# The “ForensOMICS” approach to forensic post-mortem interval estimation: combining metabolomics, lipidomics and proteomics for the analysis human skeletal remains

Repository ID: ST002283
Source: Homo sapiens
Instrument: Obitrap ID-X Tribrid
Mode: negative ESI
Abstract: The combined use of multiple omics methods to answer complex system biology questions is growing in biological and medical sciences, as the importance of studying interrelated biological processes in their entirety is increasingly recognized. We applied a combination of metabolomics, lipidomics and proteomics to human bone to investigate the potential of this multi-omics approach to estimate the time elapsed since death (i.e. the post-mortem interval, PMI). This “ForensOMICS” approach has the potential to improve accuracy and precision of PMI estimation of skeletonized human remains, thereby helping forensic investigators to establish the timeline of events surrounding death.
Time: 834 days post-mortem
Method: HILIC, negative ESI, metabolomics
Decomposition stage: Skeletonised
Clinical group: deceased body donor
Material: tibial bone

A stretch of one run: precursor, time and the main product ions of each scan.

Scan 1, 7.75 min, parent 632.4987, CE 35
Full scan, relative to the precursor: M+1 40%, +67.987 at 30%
mz 96.9595 abund 1.000 / mz 598.5399 abund 0.332 / mz 96.9691 abund 0.322 / mz 121.8734 abund 0.094 / mz 301.0594 abund 0.089 / mz 354.6955 abund 0.084 / mz 442.3428 abund 0.081 / mz 248.7197 abund 0.081 / mz 181.1850 abund 0.079 / mz 134.8448 abund 0.078

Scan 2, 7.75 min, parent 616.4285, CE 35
mz 480.2952 abund 1.000 / mz 570.3448 abund 0.684 / mz 78.9183 abund 0.417 / mz 375.2375 abund 0.163 / mz 462.2847 abund 0.136 / mz 554.3130 abund 0.052

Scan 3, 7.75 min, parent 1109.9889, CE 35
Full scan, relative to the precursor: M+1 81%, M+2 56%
mz 572.4797 abund 1.000 / mz 963.5378 abund 0.171 / mz 349.8323 abund 0.139 / mz 326.9279 abund 0.132 / mz 547.3972 abund 0.130 / mz 205.1586 abund 0.125 / mz 107.0680 abund 0.122 / mz 305.6946 abund 0.116 / mz 179.9289 abund 0.110 / mz 118.0233 abund 0.098

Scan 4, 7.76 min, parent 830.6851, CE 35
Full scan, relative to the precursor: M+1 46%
mz 221.1535 abund 1.000 / mz 770.5662 abund 0.951 / mz 236.1043 abund 0.922 / mz 293.1740 abund 0.557 / mz 522.2432 abund 0.371 / mz 281.2465 abund 0.364 / mz 564.5666 abund 0.354 / mz 793.8939 abund 0.341 / mz 568.8561 abund 0.338 / mz 511.0147 abund 0.319

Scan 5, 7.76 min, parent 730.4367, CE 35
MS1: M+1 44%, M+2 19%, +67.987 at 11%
mz 685.4386 abund 1.000 / mz 553.3405 abund 0.685 / mz 463.2908 abund 0.622 / mz 462.2883 abund 0.484 / mz 595.3887 abund 0.447 / mz 552.3392 abund 0.183 / mz 594.3855 abund 0.098 / mz 278.0904 abund 0.069 / mz 107.1419 abund 0.066 / mz 213.8905 abund 0.053

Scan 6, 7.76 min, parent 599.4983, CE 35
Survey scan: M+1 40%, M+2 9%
mz 463.2716 abund 1.000 / mz 177.1732 abund 0.317 / mz 436.2459 abund 0.300 / mz 76.9355 abund 0.299 / mz 227.0241 abund 0.288 / mz 442.9277 abund 0.287 / mz 95.1092 abund 0.260

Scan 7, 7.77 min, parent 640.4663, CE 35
mz 102.9562 abund 1.000 / mz 594.5458 abund 0.906 / mz 294.1360 abund 0.414 / mz 109.9445 abund 0.404 / mz 482.6798 abund 0.398 / mz 446.8106 abund 0.396 / mz 161.8899 abund 0.392 / mz 268.7665 abund 0.364

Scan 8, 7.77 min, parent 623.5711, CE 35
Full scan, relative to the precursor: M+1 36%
mz 94.0985 abund 1.000 / mz 94.8927 abund 0.956 / mz 194.0093 abund 0.938 / mz 105.9775 abund 0.871 / mz 321.6956 abund 0.851 / mz 238.0903 abund 0.768

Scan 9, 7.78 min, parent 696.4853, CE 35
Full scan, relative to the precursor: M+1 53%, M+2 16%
mz 158.9747 abund 1.000 / mz 100.9330 abund 0.853 / mz 115.9200 abund 0.653

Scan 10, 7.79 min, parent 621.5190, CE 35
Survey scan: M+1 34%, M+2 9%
mz 84.0085 abund 1.000 / mz 536.5029 abund 0.369 / mz 415.9070 abund 0.210 / mz 438.4932 abund 0.177 / mz 480.8518 abund 0.171 / mz 152.9571 abund 0.153 / mz 224.0740 abund 0.144 / mz 83.8922 abund 0.140

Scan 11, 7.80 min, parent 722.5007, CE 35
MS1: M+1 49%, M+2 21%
mz 100.9337 abund 1.000 / mz 158.9758 abund 0.836 / mz 115.9208 abund 0.477 / mz 567.0637 abund 0.093 / mz 553.8254 abund 0.081 / mz 592.0504 abund 0.080 / mz 138.8557 abund 0.080 / mz 93.1064 abund 0.073 / mz 241.0786 abund 0.071

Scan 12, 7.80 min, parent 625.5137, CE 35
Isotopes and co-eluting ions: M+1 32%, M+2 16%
mz 447.1575 abund 1.000 / mz 617.3598 abund 0.586 / mz 397.1409 abund 0.576 / mz 579.2542 abund 0.559 / mz 457.0000 abund 0.495 / mz 280.3409 abund 0.483 / mz 556.3412 abund 0.434 / mz 84.0286 abund 0.431

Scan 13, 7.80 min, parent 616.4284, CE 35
mz 480.2950 abund 1.000 / mz 570.3448 abund 0.557 / mz 375.2372 abund 0.124 / mz 78.9182 abund 0.114 / mz 462.2849 abund 0.099 / mz 554.3148 abund 0.086

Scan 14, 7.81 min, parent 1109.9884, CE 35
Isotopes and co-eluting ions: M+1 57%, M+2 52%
mz 340.6808 abund 1.000 / mz 138.9631 abund 0.896 / mz 124.9317 abund 0.857 / mz 962.2314 abund 0.857 / mz 529.8146 abund 0.845 / mz 367.1849 abund 0.824 / mz 364.1481 abund 0.801 / mz 215.9099 abund 0.765 / mz 121.8490 abund 0.558 / mz 117.0308 abund 0.526

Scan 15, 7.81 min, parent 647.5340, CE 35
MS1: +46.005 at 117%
mz 124.9454 abund 1.000 / mz 323.1557 abund 0.961 / mz 124.9381 abund 0.908 / mz 455.2924 abund 0.898 / mz 447.8007 abund 0.875 / mz 270.0189 abund 0.854 / mz 120.0015 abund 0.828 / mz 102.0637 abund 0.754 / mz 123.8895 abund 0.734

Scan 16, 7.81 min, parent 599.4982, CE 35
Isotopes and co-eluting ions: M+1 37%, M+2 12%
mz 463.2711 abund 1.000 / mz 553.3215 abund 0.377 / mz 599.4953 abund 0.342 / mz 113.8648 abund 0.286 / mz 537.8292 abund 0.261 / mz 136.8247 abund 0.234 / mz 75.8898 abund 0.231 / mz 192.0300 abund 0.215 / mz 107.0977 abund 0.206

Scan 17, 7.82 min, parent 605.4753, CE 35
mz 158.9746 abund 1.000 / mz 100.9330 abund 0.965 / mz 115.9200 abund 0.552 / mz 605.4752 abund 0.540 / mz 255.2312 abund 0.316 / mz 205.2379 abund 0.119 / mz 299.2555 abund 0.111 / mz 222.8782 abund 0.111 / mz 124.9326 abund 0.110 / mz 232.9846 abund 0.106

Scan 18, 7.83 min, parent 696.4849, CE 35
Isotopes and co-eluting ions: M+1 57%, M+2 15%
mz 158.9745 abund 1.000 / mz 100.9329 abund 0.811 / mz 115.9199 abund 0.439 / mz 484.4548 abund 0.132 / mz 263.8582 abund 0.119 / mz 557.7546 abund 0.119 / mz 338.1894 abund 0.112 / mz 472.6854 abund 0.104

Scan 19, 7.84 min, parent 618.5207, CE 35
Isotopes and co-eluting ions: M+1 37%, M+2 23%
mz 572.3466 abund 1.000 / mz 482.2986 abund 0.762 / mz 618.5202 abund 0.486 / mz 197.8167 abund 0.257 / mz 107.0960 abund 0.249

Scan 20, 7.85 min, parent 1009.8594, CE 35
mz 563.5018 abund 1.000 / mz 281.2470 abund 0.958 / mz 513.7845 abund 0.134 / mz 964.1119 abund 0.127 / mz 640.8309 abund 0.115 / mz 659.1685 abund 0.114 / mz 353.3288 abund 0.112 / mz 120.8580 abund 0.079 / mz 118.0247 abund 0.077 / mz 107.1318 abund 0.074

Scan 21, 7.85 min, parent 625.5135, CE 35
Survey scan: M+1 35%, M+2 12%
mz 447.1586 abund 1.000 / mz 579.2562 abund 0.857 / mz 315.0613 abund 0.840 / mz 220.1460 abund 0.679 / mz 195.0504 abund 0.624 / mz 181.8076 abund 0.620 / mz 236.1048 abund 0.616 / mz 125.0016 abund 0.583 / mz 293.1743 abund 0.558 / mz 145.0816 abund 0.546

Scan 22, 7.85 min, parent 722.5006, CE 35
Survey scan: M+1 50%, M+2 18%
mz 158.9757 abund 1.000 / mz 100.9337 abund 0.818 / mz 115.9208 abund 0.445 / mz 255.2338 abund 0.083 / mz 590.9342 abund 0.066 / mz 95.9297 abund 0.061 / mz 173.1994 abund 0.059 / mz 110.9190 abund 0.059 / mz 120.0346 abund 0.058 / mz 587.7209 abund 0.052

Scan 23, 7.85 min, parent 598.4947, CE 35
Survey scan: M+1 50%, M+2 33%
mz 554.3675 abund 1.000 / mz 107.0520 abund 0.763 / mz 464.2757 abund 0.528 / mz 257.7137 abund 0.525 / mz 325.6701 abund 0.511 / mz 433.2018 abund 0.511 / mz 190.0364 abund 0.502 / mz 94.1205 abund 0.488 / mz 184.1819 abund 0.474 / mz 291.7644 abund 0.473

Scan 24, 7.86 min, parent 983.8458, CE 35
mz 255.2317 abund 1.000 / mz 537.4858 abund 0.668 / mz 281.2467 abund 0.564 / mz 299.2572 abund 0.354 / mz 374.6820 abund 0.213 / mz 342.9211 abund 0.210 / mz 937.6694 abund 0.210 / mz 488.9954 abund 0.208 / mz 243.8739 abund 0.168 / mz 185.0140 abund 0.156

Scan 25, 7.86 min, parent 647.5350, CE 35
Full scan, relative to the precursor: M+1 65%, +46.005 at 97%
mz 173.4041 abund 1.000 / mz 246.2893 abund 0.089 / mz 104.2484 abund 0.088 / mz 296.3633 abund 0.084 / mz 118.6290 abund 0.084 / mz 96.8545 abund 0.084 / mz 133.7140 abund 0.078 / mz 181.7113 abund 0.074 / mz 148.2244 abund 0.073 / mz 95.2218 abund 0.070

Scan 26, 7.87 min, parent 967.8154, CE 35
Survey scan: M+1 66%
mz 281.2469 abund 1.000 / mz 563.5015 abund 0.681 / mz 252.7827 abund 0.253 / mz 299.2567 abund 0.250 / mz 550.6846 abund 0.247 / mz 817.8027 abund 0.242 / mz 194.9882 abund 0.200 / mz 159.8551 abund 0.184 / mz 127.9111 abund 0.155 / mz 107.0508 abund 0.124

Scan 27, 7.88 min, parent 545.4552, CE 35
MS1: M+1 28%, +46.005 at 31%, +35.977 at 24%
mz 545.4555 abund 1.000 / mz 499.3080 abund 0.243 / mz 487.4137 abund 0.229 / mz 481.2969 abund 0.125 / mz 499.4145 abund 0.053 / mz 510.4290 abund 0.039 / mz 211.2388 abund 0.039 / mz 498.1531 abund 0.038 / mz 220.2167 abund 0.036

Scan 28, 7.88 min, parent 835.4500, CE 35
mz 699.5587 abund 1.000 / mz 789.6083 abund 0.645 / mz 281.2476 abund 0.273 / mz 635.0731 abund 0.186 / mz 794.6437 abund 0.182 / mz 539.1450 abund 0.171 / mz 825.1897 abund 0.169 / mz 112.9850 abund 0.149 / mz 298.9104 abund 0.149 / mz 404.8866 abund 0.147

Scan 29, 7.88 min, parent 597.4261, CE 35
mz 87.0257 abund 1.000 / mz 355.8750 abund 0.938 / mz 154.9351 abund 0.909 / mz 483.3510 abund 0.896 / mz 76.9917 abund 0.891 / mz 132.1536 abund 0.869 / mz 142.0114 abund 0.830 / mz 118.9048 abund 0.790

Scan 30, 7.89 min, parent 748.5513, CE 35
mz 281.2471 abund 1.000 / mz 563.5005 abund 0.702 / mz 748.5461 abund 0.250 / mz 531.4045 abund 0.220 / mz 223.0787 abund 0.205 / mz 225.2348 abund 0.204 / mz 395.4153 abund 0.204 / mz 261.1816 abund 0.187 / mz 178.1269 abund 0.184 / mz 263.8492 abund 0.180

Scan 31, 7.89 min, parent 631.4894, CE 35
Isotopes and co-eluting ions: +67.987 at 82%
mz 281.2473 abund 1.000 / mz 631.4899 abund 0.870 / mz 299.2575 abund 0.162 / mz 563.5042 abund 0.119 / mz 312.0842 abund 0.065 / mz 490.1662 abund 0.064 / mz 100.9453 abund 0.063 / mz 162.0256 abund 0.060 / mz 500.8806 abund 0.059 / mz 415.4836 abund 0.058

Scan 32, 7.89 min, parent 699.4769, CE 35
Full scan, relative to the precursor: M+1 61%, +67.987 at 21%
mz 631.4941 abund 1.000 / mz 281.2491 abund 0.991 / mz 112.9859 abund 0.510 / mz 563.5060 abund 0.255 / mz 119.0074 abund 0.157 / mz 685.5167 abund 0.149 / mz 625.2116 abund 0.143 / mz 115.9130 abund 0.127 / mz 166.1048 abund 0.121 / mz 82.0872 abund 0.113

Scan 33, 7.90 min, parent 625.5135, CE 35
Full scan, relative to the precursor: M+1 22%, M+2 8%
mz 315.0614 abund 1.000 / mz 447.1573 abund 0.798 / mz 422.1038 abund 0.753 / mz 284.9301 abund 0.744 / mz 226.9650 abund 0.708 / mz 214.8940 abund 0.691 / mz 293.1744 abund 0.652 / mz 489.3163 abund 0.600 / mz 220.8396 abund 0.600 / mz 135.8738 abund 0.598

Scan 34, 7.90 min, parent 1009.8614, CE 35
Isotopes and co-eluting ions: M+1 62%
mz 563.5026 abund 1.000 / mz 281.2470 abund 0.976 / mz 960.4555 abund 0.484 / mz 327.6766 abund 0.380 / mz 290.9681 abund 0.373 / mz 389.1990 abund 0.365 / mz 320.3857 abund 0.352 / mz 313.1938 abund 0.350 / mz 107.1012 abund 0.269

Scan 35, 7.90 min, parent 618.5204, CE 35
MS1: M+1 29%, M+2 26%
mz 482.2943 abund 1.000 / mz 572.3462 abund 0.956 / mz 618.5268 abund 0.532 / mz 232.9122 abund 0.299 / mz 83.8685 abund 0.290 / mz 484.2477 abund 0.288 / mz 420.6795 abund 0.280 / mz 101.8559 abund 0.272 / mz 550.8514 abund 0.269 / mz 126.0527 abund 0.258

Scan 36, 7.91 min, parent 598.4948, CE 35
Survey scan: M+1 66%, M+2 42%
mz 554.3708 abund 1.000 / mz 554.3254 abund 0.639 / mz 412.4580 abund 0.588 / mz 464.2736 abund 0.569 / mz 97.1163 abund 0.541 / mz 250.1780 abund 0.538 / mz 270.0725 abund 0.532 / mz 107.1409 abund 0.528 / mz 322.7851 abund 0.517 / mz 485.3956 abund 0.502

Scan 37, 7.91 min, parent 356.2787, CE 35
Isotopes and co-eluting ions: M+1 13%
mz 356.2787 abund 1.000 / mz 129.8734 abund 0.172 / mz 120.9608 abund 0.165 / mz 290.7738 abund 0.142 / mz 304.0859 abund 0.141

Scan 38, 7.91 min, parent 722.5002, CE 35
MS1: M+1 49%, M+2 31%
mz 100.9338 abund 1.000 / mz 158.9757 abund 0.742 / mz 115.9204 abund 0.460 / mz 537.4875 abund 0.247 / mz 683.7233 abund 0.234 / mz 383.3256 abund 0.221

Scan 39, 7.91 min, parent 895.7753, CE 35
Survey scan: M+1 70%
mz 281.2470 abund 1.000 / mz 563.5020 abund 0.771 / mz 700.7797 abund 0.408 / mz 462.7951 abund 0.320 / mz 297.6776 abund 0.311 / mz 255.9955 abund 0.287 / mz 207.0946 abund 0.266 / mz 199.1888 abund 0.262 / mz 128.8341 abund 0.254 / mz 124.9601 abund 0.249

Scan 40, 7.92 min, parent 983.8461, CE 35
mz 390.4664 abund 1.000 / mz 897.0613 abund 0.867 / mz 333.1294 abund 0.844 / mz 261.0938 abund 0.810 / mz 231.8595 abund 0.761 / mz 174.9398 abund 0.723 / mz 181.1403 abund 0.668 / mz 149.8259 abund 0.666 / mz 171.7856 abund 0.643 / mz 122.0425 abund 0.622

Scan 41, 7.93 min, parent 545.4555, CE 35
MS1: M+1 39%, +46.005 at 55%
mz 545.4554 abund 1.000 / mz 481.2979 abund 0.239 / mz 499.3088 abund 0.227 / mz 487.4133 abund 0.148 / mz 434.1913 abund 0.080 / mz 186.1256 abund 0.075 / mz 276.9755 abund 0.067 / mz 233.1888 abund 0.066

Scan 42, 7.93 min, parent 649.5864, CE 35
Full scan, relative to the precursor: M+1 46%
mz 400.1728 abund 1.000 / mz 178.9227 abund 0.931 / mz 388.9606 abund 0.876 / mz 271.0679 abund 0.848

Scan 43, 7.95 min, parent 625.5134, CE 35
mz 214.2301 abund 1.000 / mz 293.1745 abund 0.819 / mz 455.7886 abund 0.753 / mz 523.0080 abund 0.735

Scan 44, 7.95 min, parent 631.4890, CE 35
mz 281.2468 abund 1.000 / mz 631.4882 abund 0.490 / mz 549.1124 abund 0.393 / mz 196.7818 abund 0.385 / mz 517.9340 abund 0.375 / mz 364.6972 abund 0.366 / mz 179.0036 abund 0.362 / mz 179.0135 abund 0.356 / mz 476.5263 abund 0.354 / mz 501.1997 abund 0.348

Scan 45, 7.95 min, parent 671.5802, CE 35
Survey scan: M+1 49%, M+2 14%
mz 481.8849 abund 1.000 / mz 199.1655 abund 0.975 / mz 644.5500 abund 0.933 / mz 259.2308 abund 0.917 / mz 231.8795 abund 0.908 / mz 220.2624 abund 0.894 / mz 230.1295 abund 0.836 / mz 88.9175 abund 0.830

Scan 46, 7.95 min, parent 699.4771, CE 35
mz 281.2499 abund 1.000 / mz 631.4886 abund 0.825 / mz 112.9856 abund 0.773 / mz 213.1869 abund 0.701 / mz 393.0171 abund 0.663 / mz 221.1903 abund 0.662 / mz 274.8991 abund 0.656 / mz 125.0037 abund 0.639 / mz 270.0261 abund 0.623 / mz 110.0631 abund 0.609

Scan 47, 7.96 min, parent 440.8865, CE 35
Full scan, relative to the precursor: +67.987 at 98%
mz 174.9550 abund 1.000 / mz 304.9122 abund 0.738 / mz 146.9604 abund 0.253 / mz 182.2155 abund 0.113 / mz 287.0833 abund 0.096 / mz 301.3187 abund 0.095 / mz 419.0810 abund 0.090 / mz 154.1852 abund 0.085 / mz 105.8550 abund 0.079 / mz 99.9133 abund 0.076

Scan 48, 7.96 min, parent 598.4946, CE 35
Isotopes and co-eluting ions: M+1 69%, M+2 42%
mz 477.8054 abund 1.000 / mz 379.8410 abund 0.909 / mz 563.1324 abund 0.822 / mz 378.1259 abund 0.812 / mz 111.0304 abund 0.801 / mz 231.8677 abund 0.771 / mz 116.0508 abund 0.738 / mz 87.9653 abund 0.724 / mz 305.2766 abund 0.719

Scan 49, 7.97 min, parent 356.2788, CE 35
mz 356.2790 abund 1.000 / mz 335.9865 abund 0.226 / mz 245.8179 abund 0.223 / mz 153.9066 abund 0.198 / mz 86.9945 abund 0.197

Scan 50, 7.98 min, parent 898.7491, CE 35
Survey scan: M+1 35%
mz 898.7496 abund 1.000 / mz 96.9595 abund 0.083 / mz 452.0134 abund 0.043 / mz 461.0097 abund 0.041 / mz 149.9809 abund 0.036 / mz 128.9509 abund 0.030 / mz 99.8637 abund 0.029 / mz 98.9053 abund 0.024

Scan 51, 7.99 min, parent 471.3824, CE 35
mz 471.3822 abund 1.000 / mz 139.0063 abund 0.212 / mz 335.8423 abund 0.097 / mz 284.0100 abund 0.092 / mz 166.1821 abund 0.082 / mz 215.7573 abund 0.081 / mz 176.8038 abund 0.076

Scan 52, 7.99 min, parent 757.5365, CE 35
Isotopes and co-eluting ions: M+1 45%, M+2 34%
mz 622.1866 abund 1.000 / mz 581.4047 abund 0.954 / mz 633.6902 abund 0.814 / mz 264.8945 abund 0.697 / mz 156.9754 abund 0.585 / mz 142.8459 abund 0.564 / mz 100.9329 abund 0.526 / mz 120.8938 abund 0.460

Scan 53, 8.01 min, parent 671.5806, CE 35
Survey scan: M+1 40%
mz 646.0619 abund 1.000 / mz 437.6813 abund 0.896 / mz 405.0323 abund 0.852 / mz 370.9447 abund 0.839 / mz 112.9848 abund 0.827 / mz 611.9944 abund 0.798 / mz 356.0800 abund 0.793 / mz 112.9067 abund 0.782 / mz 578.7880 abund 0.766 / mz 367.8167 abund 0.721

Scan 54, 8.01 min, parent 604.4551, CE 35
mz 356.2783 abund 1.000 / mz 96.0383 abund 0.283 / mz 527.5469 abund 0.282 / mz 118.9122 abund 0.272 / mz 279.0396 abund 0.252 / mz 101.0723 abund 0.252 / mz 479.9591 abund 0.249 / mz 340.2632 abund 0.248 / mz 161.8786 abund 0.247 / mz 284.8755 abund 0.247

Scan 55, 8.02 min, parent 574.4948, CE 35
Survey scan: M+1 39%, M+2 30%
mz 124.9839 abund 1.000 / mz 124.9935 abund 0.989 / mz 146.1597 abund 0.976 / mz 456.7238 abund 0.901 / mz 355.3739 abund 0.851 / mz 474.0341 abund 0.832

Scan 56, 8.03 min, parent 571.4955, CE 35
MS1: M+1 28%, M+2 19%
mz 124.8659 abund 1.000 / mz 298.2155 abund 0.864 / mz 285.8982 abund 0.799 / mz 88.8665 abund 0.736 / mz 325.2909 abund 0.730

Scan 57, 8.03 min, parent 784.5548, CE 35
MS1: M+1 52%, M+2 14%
mz 367.1759 abund 1.000 / mz 299.0006 abund 0.992 / mz 378.9843 abund 0.929 / mz 481.3049 abund 0.902 / mz 278.0258 abund 0.874 / mz 191.2318 abund 0.865 / mz 419.3618 abund 0.864 / mz 107.0704 abund 0.628 / mz 125.0230 abund 0.532 / mz 96.9817 abund 0.416

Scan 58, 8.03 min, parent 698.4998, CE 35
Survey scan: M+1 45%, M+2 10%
mz 158.9756 abund 1.000 / mz 100.9337 abund 0.789 / mz 115.9208 abund 0.486 / mz 156.8022 abund 0.053 / mz 331.1166 abund 0.050 / mz 238.8553 abund 0.049 / mz 117.9534 abund 0.048 / mz 530.2017 abund 0.047 / mz 547.8431 abund 0.044 / mz 326.1298 abund 0.044

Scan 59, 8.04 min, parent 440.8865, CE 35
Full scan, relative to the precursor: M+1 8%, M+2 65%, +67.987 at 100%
mz 174.9550 abund 1.000 / mz 304.9124 abund 0.997 / mz 146.9604 abund 0.270 / mz 299.3719 abund 0.085 / mz 428.3387 abund 0.084 / mz 121.0709 abund 0.072

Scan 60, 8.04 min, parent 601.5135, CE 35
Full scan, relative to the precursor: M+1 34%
mz 326.3336 abund 1.000 / mz 348.2465 abund 0.988 / mz 568.7343 abund 0.881 / mz 401.1782 abund 0.867 / mz 156.9534 abund 0.791 / mz 292.0423 abund 0.753

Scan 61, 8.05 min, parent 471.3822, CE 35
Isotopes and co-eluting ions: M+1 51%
mz 471.3821 abund 1.000 / mz 139.0064 abund 0.170 / mz 324.8870 abund 0.097 / mz 440.6851 abund 0.092 / mz 437.9361 abund 0.089 / mz 298.7942 abund 0.077 / mz 230.1262 abund 0.075 / mz 107.1264 abund 0.070

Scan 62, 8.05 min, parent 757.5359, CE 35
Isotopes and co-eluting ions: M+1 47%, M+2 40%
mz 503.7006 abund 1.000 / mz 711.4529 abund 0.980 / mz 520.5630 abund 0.945 / mz 599.5566 abund 0.939 / mz 553.3096 abund 0.896 / mz 158.9746 abund 0.816 / mz 112.9847 abund 0.720

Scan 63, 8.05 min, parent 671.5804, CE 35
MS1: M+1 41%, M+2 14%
mz 529.0978 abund 1.000 / mz 479.0765 abund 0.993 / mz 190.9304 abund 0.891 / mz 470.7590 abund 0.870 / mz 115.9333 abund 0.839

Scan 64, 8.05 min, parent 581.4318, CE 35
mz 535.5203 abund 1.000 / mz 132.9104 abund 0.580 / mz 161.0875 abund 0.574 / mz 207.2183 abund 0.524 / mz 88.8738 abund 0.497

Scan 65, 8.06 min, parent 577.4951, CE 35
mz 174.9549 abund 1.000 / mz 304.9127 abund 0.964 / mz 108.1176 abund 0.219 / mz 506.9304 abund 0.193 / mz 74.1041 abund 0.180 / mz 489.8631 abund 0.180 / mz 293.0199 abund 0.172 / mz 78.0981 abund 0.169

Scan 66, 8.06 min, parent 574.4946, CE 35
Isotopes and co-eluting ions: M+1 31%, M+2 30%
mz 387.6847 abund 1.000 / mz 164.0147 abund 0.835 / mz 174.9554 abund 0.812 / mz 248.1457 abund 0.781 / mz 235.1030 abund 0.768 / mz 204.9425 abund 0.738 / mz 125.0404 abund 0.713 / mz 144.8577 abund 0.654

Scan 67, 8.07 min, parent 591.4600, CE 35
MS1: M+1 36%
mz 74.0071 abund 1.000 / mz 305.8891 abund 0.996 / mz 120.1169 abund 0.971 / mz 591.4553 abund 0.966 / mz 345.6919 abund 0.804 / mz 245.2154 abund 0.753 / mz 293.8671 abund 0.753

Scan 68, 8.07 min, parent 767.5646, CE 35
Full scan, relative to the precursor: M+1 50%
mz 672.2326 abund 1.000 / mz 267.0351 abund 0.733 / mz 162.1617 abund 0.675 / mz 112.8494 abund 0.611 / mz 99.0245 abund 0.560 / mz 107.0840 abund 0.509 / mz 121.9756 abund 0.505 / mz 93.0905 abund 0.401

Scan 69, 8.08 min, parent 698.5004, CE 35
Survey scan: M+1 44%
mz 158.9756 abund 1.000 / mz 100.9337 abund 0.754 / mz 115.9208 abund 0.719 / mz 353.9450 abund 0.152 / mz 94.0636 abund 0.130 / mz 359.1844 abund 0.118 / mz 349.8841 abund 0.112 / mz 230.7663 abund 0.108

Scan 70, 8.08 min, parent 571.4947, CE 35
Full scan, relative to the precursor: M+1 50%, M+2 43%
mz 393.2333 abund 1.000 / mz 525.3307 abund 0.929 / mz 119.1261 abund 0.586 / mz 174.9549 abund 0.571 / mz 366.1897 abund 0.542 / mz 323.8348 abund 0.538 / mz 354.1366 abund 0.522 / mz 250.8628 abund 0.515 / mz 427.9716 abund 0.509 / mz 169.0329 abund 0.484

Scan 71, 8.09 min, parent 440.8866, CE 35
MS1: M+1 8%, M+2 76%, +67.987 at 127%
mz 174.9550 abund 1.000 / mz 304.9125 abund 0.849 / mz 146.9603 abund 0.291 / mz 118.1079 abund 0.063 / mz 278.2397 abund 0.062 / mz 113.0254 abund 0.060 / mz 279.9350 abund 0.058 / mz 74.9309 abund 0.055 / mz 260.0735 abund 0.051

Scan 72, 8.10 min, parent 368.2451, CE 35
mz 324.0916 abund 1.000 / mz 296.0961 abund 0.648 / mz 224.0754 abund 0.531 / mz 194.1707 abund 0.219 / mz 79.0658 abund 0.217 / mz 199.0445 abund 0.209 / mz 167.8861 abund 0.206

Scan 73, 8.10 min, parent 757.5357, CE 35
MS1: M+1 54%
mz 711.4558 abund 1.000 / mz 268.9184 abund 0.603 / mz 494.8662 abund 0.592 / mz 579.3659 abund 0.561 / mz 592.9643 abund 0.541 / mz 385.1459 abund 0.533 / mz 288.7154 abund 0.530 / mz 169.9315 abund 0.439 / mz 126.8455 abund 0.368 / mz 124.8312 abund 0.364

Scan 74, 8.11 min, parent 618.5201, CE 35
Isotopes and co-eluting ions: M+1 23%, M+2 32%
mz 572.3464 abund 1.000 / mz 482.2969 abund 0.770 / mz 618.5200 abund 0.566 / mz 480.2955 abund 0.346 / mz 278.9087 abund 0.257 / mz 324.6735 abund 0.245 / mz 421.1749 abund 0.245 / mz 169.0034 abund 0.213 / mz 116.9833 abund 0.200 / mz 163.1017 abund 0.198

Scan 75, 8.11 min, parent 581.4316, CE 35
mz 105.0452 abund 1.000 / mz 543.0151 abund 0.930 / mz 466.1920 abund 0.833 / mz 85.9044 abund 0.706

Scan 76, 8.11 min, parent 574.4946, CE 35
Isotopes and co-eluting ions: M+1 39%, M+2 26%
mz 180.1166 abund 1.000 / mz 124.9971 abund 0.999 / mz 98.8784 abund 0.992 / mz 166.9232 abund 0.974 / mz 211.0045 abund 0.879

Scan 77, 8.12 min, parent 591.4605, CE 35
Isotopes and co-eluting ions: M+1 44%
mz 538.0861 abund 1.000 / mz 450.3487 abund 0.928 / mz 75.9061 abund 0.921 / mz 450.7014 abund 0.903 / mz 145.8833 abund 0.850 / mz 370.3673 abund 0.838 / mz 173.8595 abund 0.830 / mz 114.1363 abund 0.804 / mz 286.9146 abund 0.783 / mz 151.0038 abund 0.771

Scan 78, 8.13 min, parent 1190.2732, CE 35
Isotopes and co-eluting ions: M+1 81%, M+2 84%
mz 609.1462 abund 1.000 / mz 371.4161 abund 0.928 / mz 275.7698 abund 0.893 / mz 528.6456 abund 0.808 / mz 408.9058 abund 0.791 / mz 244.8638 abund 0.676 / mz 135.0956 abund 0.576

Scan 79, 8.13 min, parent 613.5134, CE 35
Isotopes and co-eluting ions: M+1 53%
mz 481.3026 abund 1.000 / mz 348.7687 abund 0.919 / mz 202.2206 abund 0.900 / mz 521.7322 abund 0.839 / mz 100.0296 abund 0.815 / mz 468.7585 abund 0.786 / mz 442.3778 abund 0.733

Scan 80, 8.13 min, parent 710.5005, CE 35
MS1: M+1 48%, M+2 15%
mz 100.9336 abund 1.000 / mz 158.9757 abund 0.890 / mz 115.9207 abund 0.404 / mz 112.9856 abund 0.289 / mz 107.1404 abund 0.154 / mz 291.8301 abund 0.148 / mz 137.0591 abund 0.141 / mz 266.9182 abund 0.139 / mz 467.4919 abund 0.139 / mz 340.6675 abund 0.139

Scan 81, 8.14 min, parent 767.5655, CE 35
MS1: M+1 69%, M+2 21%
mz 381.0874 abund 1.000 / mz 290.1456 abund 0.968 / mz 270.2259 abund 0.950 / mz 186.0731 abund 0.880 / mz 143.0474 abund 0.785 / mz 222.0541 abund 0.785 / mz 119.0803 abund 0.739 / mz 108.0373 abund 0.628 / mz 99.0676 abund 0.584 / mz 89.0818 abund 0.419

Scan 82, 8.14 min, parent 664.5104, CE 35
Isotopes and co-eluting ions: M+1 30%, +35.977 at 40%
mz 112.9849 abund 1.000 / mz 345.3469 abund 0.187 / mz 125.0045 abund 0.175 / mz 96.9480 abund 0.164 / mz 327.2850 abund 0.162 / mz 199.1317 abund 0.161 / mz 124.9484 abund 0.158 / mz 348.3368 abund 0.156 / mz 236.2605 abund 0.151 / mz 162.0425 abund 0.150

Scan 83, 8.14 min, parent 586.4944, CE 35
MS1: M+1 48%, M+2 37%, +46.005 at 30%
mz 535.3686 abund 1.000 / mz 271.1866 abund 0.952 / mz 88.8851 abund 0.950 / mz 560.4557 abund 0.917 / mz 517.9720 abund 0.909 / mz 276.8324 abund 0.842 / mz 277.9436 abund 0.768

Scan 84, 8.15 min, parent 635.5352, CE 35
mz 589.5164 abund 1.000 / mz 307.2628 abund 0.978 / mz 622.4283 abund 0.352 / mz 97.9790 abund 0.333 / mz 281.2477 abund 0.329 / mz 591.6757 abund 0.327 / mz 165.0970 abund 0.315 / mz 530.1748 abund 0.310 / mz 169.0410 abund 0.308 / mz 125.0249 abund 0.301

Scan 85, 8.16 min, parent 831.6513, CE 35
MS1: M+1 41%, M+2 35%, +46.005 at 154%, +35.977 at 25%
mz 112.9848 abund 1.000 / mz 785.6462 abund 0.617 / mz 107.0765 abund 0.384 / mz 359.7292 abund 0.350 / mz 536.8729 abund 0.323 / mz 288.9529 abund 0.318 / mz 440.0386 abund 0.298 / mz 194.2252 abund 0.295 / mz 312.0330 abund 0.290 / mz 176.1015 abund 0.281

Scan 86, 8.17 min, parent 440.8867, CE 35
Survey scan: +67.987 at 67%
mz 174.9551 abund 1.000 / mz 304.9125 abund 0.997 / mz 146.9602 abund 0.288 / mz 400.8931 abund 0.087 / mz 324.0022 abund 0.086 / mz 165.2102 abund 0.077 / mz 263.2614 abund 0.074 / mz 105.1040 abund 0.073 / mz 269.8237 abund 0.069 / mz 157.1204 abund 0.068

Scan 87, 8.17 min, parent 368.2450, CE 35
mz 324.0916 abund 1.000 / mz 224.0761 abund 0.548 / mz 296.0968 abund 0.523 / mz 199.0444 abund 0.314 / mz 63.8861 abund 0.277 / mz 67.0688 abund 0.240 / mz 293.1710 abund 0.239 / mz 271.0294 abund 0.233

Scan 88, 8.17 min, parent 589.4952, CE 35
mz 112.9851 abund 1.000 / mz 307.2639 abund 0.522 / mz 248.9588 abund 0.442 / mz 158.9460 abund 0.372 / mz 301.7669 abund 0.347 / mz 79.8704 abund 0.346 / mz 569.4680 abund 0.343 / mz 258.2815 abund 0.332 / mz 180.9722 abund 0.322 / mz 144.8278 abund 0.321

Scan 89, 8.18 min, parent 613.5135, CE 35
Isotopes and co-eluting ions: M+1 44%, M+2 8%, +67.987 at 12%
mz 281.9618 abund 1.000 / mz 159.9973 abund 0.946 / mz 300.3234 abund 0.924 / mz 241.9074 abund 0.863 / mz 112.9849 abund 0.847

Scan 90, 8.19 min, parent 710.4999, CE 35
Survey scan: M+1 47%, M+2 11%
mz 100.9336 abund 1.000 / mz 158.9756 abund 0.961 / mz 115.9208 abund 0.650 / mz 112.9855 abund 0.131 / mz 369.9055 abund 0.129 / mz 243.8490 abund 0.113 / mz 207.2307 abund 0.112 / mz 401.4046 abund 0.112 / mz 162.8703 abund 0.101

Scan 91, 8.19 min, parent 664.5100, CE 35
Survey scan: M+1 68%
mz 112.9849 abund 1.000 / mz 96.0118 abund 0.225 / mz 234.1650 abund 0.188 / mz 122.0169 abund 0.184 / mz 137.9842 abund 0.179 / mz 189.1875 abund 0.177 / mz 391.6562 abund 0.173 / mz 291.1869 abund 0.164

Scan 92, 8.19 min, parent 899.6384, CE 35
mz 440.1374 abund 1.000 / mz 652.4155 abund 0.985 / mz 596.0004 abund 0.982 / mz 234.7523 abund 0.951 / mz 302.2652 abund 0.932 / mz 441.2205 abund 0.922 / mz 209.1276 abund 0.911 / mz 290.3618 abund 0.848 / mz 324.8002 abund 0.825 / mz 151.9634 abund 0.741

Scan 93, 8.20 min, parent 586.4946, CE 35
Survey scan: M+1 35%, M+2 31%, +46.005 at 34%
mz 540.5281 abund 1.000 / mz 455.8536 abund 0.828 / mz 540.3538 abund 0.721 / mz 586.4913 abund 0.711 / mz 372.7966 abund 0.682 / mz 88.8648 abund 0.623 / mz 216.8088 abund 0.620 / mz 266.9913 abund 0.605 / mz 327.8867 abund 0.562

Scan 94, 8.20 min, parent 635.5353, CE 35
mz 173.4105 abund 1.000 / mz 173.4010 abund 0.767 / mz 589.5188 abund 0.464 / mz 307.2624 abund 0.414 / mz 621.2795 abund 0.169 / mz 313.5443 abund 0.163 / mz 137.2398 abund 0.163 / mz 193.4700 abund 0.155 / mz 109.4254 abund 0.153 / mz 97.6168 abund 0.153

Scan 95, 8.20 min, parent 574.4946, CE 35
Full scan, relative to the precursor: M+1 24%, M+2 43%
mz 528.2739 abund 1.000 / mz 302.8997 abund 0.607 / mz 81.9070 abund 0.564 / mz 334.0844 abund 0.488 / mz 127.8441 abund 0.487

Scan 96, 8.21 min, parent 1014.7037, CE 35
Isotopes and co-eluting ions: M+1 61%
mz 968.6995 abund 1.000 / mz 992.2034 abund 0.385 / mz 680.8876 abund 0.372 / mz 428.3339 abund 0.354 / mz 646.7056 abund 0.314 / mz 558.3621 abund 0.311 / mz 966.1721 abund 0.308 / mz 364.8013 abund 0.298 / mz 566.5811 abund 0.293 / mz 255.0155 abund 0.267

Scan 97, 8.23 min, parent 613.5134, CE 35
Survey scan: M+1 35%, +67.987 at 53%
mz 420.6881 abund 1.000 / mz 217.0543 abund 0.918 / mz 305.1786 abund 0.914 / mz 282.3314 abund 0.888 / mz 135.8714 abund 0.864 / mz 104.8742 abund 0.834 / mz 91.0897 abund 0.766

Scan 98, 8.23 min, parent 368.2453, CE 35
mz 324.0909 abund 1.000 / mz 224.0761 abund 0.798 / mz 296.0967 abund 0.701 / mz 199.0437 abund 0.465 / mz 152.0620 abund 0.308 / mz 236.0894 abund 0.301 / mz 104.9411 abund 0.256 / mz 356.1740 abund 0.248 / mz 91.9146 abund 0.235 / mz 220.0341 abund 0.219

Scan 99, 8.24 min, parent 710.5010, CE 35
mz 158.9755 abund 1.000 / mz 100.9335 abund 0.999 / mz 107.1376 abund 0.808 / mz 263.7933 abund 0.735 / mz 115.9205 abund 0.692 / mz 177.1455 abund 0.636 / mz 297.6945 abund 0.622 / mz 637.2670 abund 0.591 / mz 101.9330 abund 0.575

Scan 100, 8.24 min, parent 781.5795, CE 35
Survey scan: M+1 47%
mz 604.1135 abund 1.000 / mz 240.9195 abund 0.895 / mz 220.2214 abund 0.870 / mz 139.8195 abund 0.814 / mz 144.8592 abund 0.757 / mz 103.8841 abund 0.559
